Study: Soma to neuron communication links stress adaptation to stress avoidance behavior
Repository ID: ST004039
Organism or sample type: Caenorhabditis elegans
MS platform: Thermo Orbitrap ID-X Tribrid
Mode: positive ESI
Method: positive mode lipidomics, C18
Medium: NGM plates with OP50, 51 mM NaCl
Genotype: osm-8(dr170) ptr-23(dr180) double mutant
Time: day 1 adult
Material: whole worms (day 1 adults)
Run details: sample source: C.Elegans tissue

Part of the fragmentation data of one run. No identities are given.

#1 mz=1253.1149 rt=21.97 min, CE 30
(135.1175,51);(137.1331,50);(148.1918,50);(149.1318,64);(211.9764,45);(212.2317,52);(319.1732,46);(589.5212,100);(769.9016,50)

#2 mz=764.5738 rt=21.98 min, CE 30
(102.1275,100);(113.9000,3);(119.1253,3);(201.1949,3)

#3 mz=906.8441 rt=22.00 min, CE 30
(159.8647,88);(225.0597,100);(448.5048,95);(516.7122,99);(560.4017,94);(736.6556,91)

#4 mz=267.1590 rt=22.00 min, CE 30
(79.0004,76);(88.8815,92);(102.1270,100);(110.7508,95);(137.4406,80)

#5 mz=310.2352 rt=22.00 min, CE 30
(127.9245,47);(214.8621,52);(216.0130,47);(310.2384,100)

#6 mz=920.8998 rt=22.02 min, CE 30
(128.8914,100)

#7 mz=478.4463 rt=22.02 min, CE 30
(88.1119,100);(89.1151,3)

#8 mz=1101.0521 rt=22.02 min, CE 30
(131.3308,99);(1068.3672,100)

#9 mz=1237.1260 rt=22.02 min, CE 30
(153.6075,100);(182.9586,88);(256.9659,85)

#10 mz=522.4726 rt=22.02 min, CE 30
(88.1119,100);(156.0458,44);(188.9783,52);(254.0438,47);(333.2088,42);(375.1012,43);(483.3442,45)

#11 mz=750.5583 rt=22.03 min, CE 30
(85.1182,2);(88.1119,100);(165.0761,3);(356.0317,2);(376.7291,2)

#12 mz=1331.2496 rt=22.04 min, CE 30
(149.1327,100);(620.2182,70)

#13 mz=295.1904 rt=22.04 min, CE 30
(64.8233,92);(72.2021,98);(116.6626,100);(119.0870,95)

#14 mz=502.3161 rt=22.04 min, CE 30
(88.1118,100);(123.5467,16);(253.9438,18);(432.5359,19)

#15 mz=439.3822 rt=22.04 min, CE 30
(54.0251,86);(56.2358,90);(71.2147,95);(78.4779,86);(100.5137,89);(102.1274,100);(119.5955,84);(160.8351,83)

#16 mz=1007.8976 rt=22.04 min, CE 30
(121.0280,38);(460.1656,38);(544.2652,38);(1007.9059,100)

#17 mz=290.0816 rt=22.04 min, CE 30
(83.0332,41);(88.0755,44);(108.8974,41);(169.9668,52);(187.9776,100);(205.9878,91)

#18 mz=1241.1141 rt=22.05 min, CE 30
(149.1332,63);(487.1518,57);(577.5163,100);(654.8339,63)

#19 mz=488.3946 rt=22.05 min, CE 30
(69.9126,88);(73.8548,84);(78.6839,100);(88.1117,83);(93.6064,92);(109.9816,89);(159.4195,75);(276.5961,85);(451.6043,91)

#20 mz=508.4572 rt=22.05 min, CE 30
(56.3372,28);(56.9774,29);(64.1112,29);(71.2744,34);(88.1121,100);(465.5536,35)

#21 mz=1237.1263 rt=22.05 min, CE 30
(153.7207,95);(174.7079,89);(206.2135,89);(836.9574,100)

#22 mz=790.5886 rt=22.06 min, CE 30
(89.0594,100);(184.0732,79);(371.8705,49);(489.9041,55);(526.1858,48);(556.3823,49)

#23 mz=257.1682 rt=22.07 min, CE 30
(62.0394,8);(93.0107,8);(175.0902,16);(257.1674,100)

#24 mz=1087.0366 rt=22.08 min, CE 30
(240.7997,92);(243.1642,80);(511.2604,73);(996.1674,100)

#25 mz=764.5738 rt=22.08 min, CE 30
(81.4654,2);(102.1275,100);(187.6911,3)

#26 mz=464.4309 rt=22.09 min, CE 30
(68.0087,8);(74.0963,100);(88.1120,16);(102.1272,10)

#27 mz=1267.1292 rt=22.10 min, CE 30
(149.1327,59);(603.5328,100);(754.2189,65);(835.8242,51)

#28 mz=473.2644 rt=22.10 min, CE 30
(55.8490,24);(55.8525,20);(58.5983,25);(59.0603,100);(73.8357,20);(75.7940,23);(85.5237,22);(88.1118,29);(91.1759,22);(135.2760,24);(135.4096,25);(254.3997,25)

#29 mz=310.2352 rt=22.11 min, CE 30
(50.5541,83);(70.3038,79);(86.0051,100);(129.5979,80);(216.0739,87);(310.2313,88)

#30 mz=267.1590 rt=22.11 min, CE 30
(75.8912,79);(87.9784,68);(102.1273,100);(200.1658,68);(204.1791,72)
